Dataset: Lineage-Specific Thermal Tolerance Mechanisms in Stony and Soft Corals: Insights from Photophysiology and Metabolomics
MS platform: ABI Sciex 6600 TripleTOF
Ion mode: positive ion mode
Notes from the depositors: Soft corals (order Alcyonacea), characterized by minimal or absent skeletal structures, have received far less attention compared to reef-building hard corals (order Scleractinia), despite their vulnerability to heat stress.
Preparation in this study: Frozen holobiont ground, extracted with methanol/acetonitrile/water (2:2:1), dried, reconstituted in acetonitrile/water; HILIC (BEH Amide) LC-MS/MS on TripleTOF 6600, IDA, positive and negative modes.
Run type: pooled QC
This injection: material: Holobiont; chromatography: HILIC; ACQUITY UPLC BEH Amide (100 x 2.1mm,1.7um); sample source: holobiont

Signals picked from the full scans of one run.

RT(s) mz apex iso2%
96 242.198 1.1e6 -
96 187.148 1.1e6 -
96 145.101 1.0e6 -
96 833.307 1.0e6 -
97 110.071 1.4e7 -
97 98.071 1.1e7 -
97 493.280 6.6e6 -
97 111.092 6.3e6 -
97 112.087 4.4e6 -
97 161.082 3.8e6 -
97 108.081 3.8e6 -
97 99.067 3.1e6 -
97 140.093 2.4e6 -
97 161.107 2.2e6 -
97 335.258 2.1e6 -
97 186.103 2.0e6 -
97 158.071 2.0e6 -
97 261.221 1.7e6 -
97 171.117 1.7e6 -
97 213.164 1.6e6 -
97 510.364 1.6e6 -
97 81.070 1.4e6 -
97 88.076 1.2e6 -
97 163.087 1.1e6 -
97 169.101 1.1e6 -
97 529.320 3.9e6 -
97 495.296 3.6e6 -
97 403.161 3.4e6 -
97 353.270 2.7e6 -
97 277.216 2.7e6 -
97 609.452 2.2e6 -
97 166.098 2.0e6 -
97 328.357 1.8e6 -
97 161.133 1.6e6 -
97 119.086 1.2e6 -
97 682.562 1.1e6 -
97 185.133 1.1e6 -
97 544.348 1.1e6 -
97 834.579 1.1e6 -
98 530.333 7.9e6 -
98 333.243 6.7e6 -
98 275.201 6.4e6 -
98 535.289 6.4e6 -
98 241.195 5.7e6 -
98 88.956 3.8e6 -
98 785.616 1.8e6 -
98 159.067 1.7e6 -
98 240.183 1.2e6 -
98 113.082 1.2e6 -
98 251.066 1.1e6 -
99 259.206 9.3e6 -
99 134.071 5.1e6 -
99 122.097 3.1e6 -
99 796.584 2.7e6 -
99 114.066 2.6e6 -
99 152.118 1.7e6 -
99 216.124 1.6e6 -
99 173.107 1.5e6 -
99 551.262 1.3e6 -
99 97.040 1.2e6 -
99 140.082 1.1e6 -
99 610.427 3.4e6 -
99 137.082 2.7e6 -
99 356.134 2.5e6 -
99 242.284 2.3e6 -
99 388.254 2.0e6 -
99 751.478 1.1e6 -
99 311.258 1.1e6 -
99 487.193 9.9e5 -
100 574.432 6.7e6 -
100 200.118 1.3e6 -
100 214.082 1.1e6 -
100 217.195 1.1e6 -
101 846.585 3.0e6 -
101 596.414 2.9e6 -
101 107.060 2.5e6 -
101 143.118 2.1e6 -
101 955.541 1.6e6 -
101 796.524 1.4e6 -
101 673.266 1.2e6 -
101 94.065 4.6e6 -
101 154.123 3.4e6 -
101 176.058 2.4e6 -
101 331.263 2.4e6 -
101 325.237 1.9e6 -
101 550.252 1.7e6 -
101 952.596 1.5e6 -
101 127.058 1.1e6 -
101 139.123 1.0e6 -
102 349.274 1.3e7 -
102 346.332 9.7e6 -
102 300.326 5.4e6 -
102 560.416 3.9e6 -
102 89.068 3.7e6 -
102 151.123 2.7e6 -
102 953.522 2.2e6 -
102 792.590 1.8e6 -
102 501.172 1.4e6 -
102 103.050 1.4e6 -
102 86.060 1.2e6 -
102 469.193 1.1e6 -
103 137.107 2.9e6 -
103 582.398 2.3e6 -
103 847.590 1.9e6 -
103 233.190 1.3e6 -
103 647.257 1.1e6 -
103 140.034 1.0e6 -
103 673.235 9.9e5 -
103 88.514 7.9e6 -
103 285.242 2.3e6 -
103 951.508 1.4e6 -
103 711.560 1.3e6 -
103 484.212 1.3e6 -
103 796.718 1.3e6 -
103 550.222 1.1e6 -
104 450.379 9.9e6 -
104 356.154 9.8e6 -
104 125.071 4.1e6 -
104 363.251 3.9e6 -
104 584.355 1.7e6 -
104 336.239 1.6e6 -
104 97.029 1.1e6 -
105 176.118 2.8e6 -
105 311.237 1.2e6 -
105 446.213 1.1e6 -
105 145.076 1.0e6 -
105 936.372 1.0e6 -
105 72.081 1.9e6 -
105 808.581 1.4e6 -
105 554.366 1.2e6 -
105 905.596 1.1e6 -
105 523.383 1.1e6 -
106 403.284 4.4e6 -
106 294.279 2.3e6 -
106 825.608 1.9e6 -
106 532.384 1.7e6 -
106 587.320 1.6e6 -
106 645.233 1.3e6 -
107 632.440 2.6e6 -
107 432.280 2.2e6 -
107 163.123 1.6e6 -
107 228.124 1.3e6 -
107 582.364 1.3e6 -
107 251.103 1.2e6 -
107 176.082 1.1e6 -
107 820.572 7.7e6 -
107 818.604 6.1e6 -
107 272.295 3.7e6 -
107 738.290 1.1e6 -
108 790.574 2.6e6 -
108 285.221 2.5e6 -
108 586.225 2.5e6 -
108 159.092 1.9e6 -
108 283.129 1.9e6 -
108 342.138 1.7e6 -
108 136.112 1.6e6 -
108 804.582 1.5e6 -
108 216.124 1.2e6 -
109 175.098 3.5e6 -
109 176.093 2.7e6 -
109 800.681 2.3e6 -
109 806.568 2.0e6 -
109 184.087 1.3e6 -
109 696.541 1.1e6 -
109 377.269 8.0e6 -
109 140.107 2.9e6 -
109 561.304 2.7e6 -
109 152.082 1.6e6 -
110 260.113 2.3e6 -
110 556.350 2.0e6 -
111 85.040 3.3e6 -
111 804.620 2.5e6 -
111 407.374 2.4e6 -
111 314.277 1.7e6 -
111 280.263 4.4e6 -
111 135.067 2.9e6 -
111 771.601 2.5e6 -
111 133.076 2.4e6 -
111 99.092 2.1e6 -
111 188.118 2.1e6 -
111 263.237 1.7e6 -
111 791.575 1.5e6 -
111 267.211 1.2e6 -
111 289.139 1.2e6 -
111 88.112 1.1e6 -
111 345.336 1.1e6 -
112 822.586 4.1e6 -
112 88.954 3.6e6 -
112 824.603 3.2e6 -
112 81.070 1.6e6 -
112 185.133 1.4e6 -
112 165.139 1.2e6 -
112 165.088 1.2e6 -
112 74.097 1.1e6 -
113 313.274 1.0e7 -
113 515.319 4.9e6 -
113 780.636 3.2e6 -
113 626.461 2.7e6 -
113 331.284 2.2e6 -
113 529.371 2.1e6 -
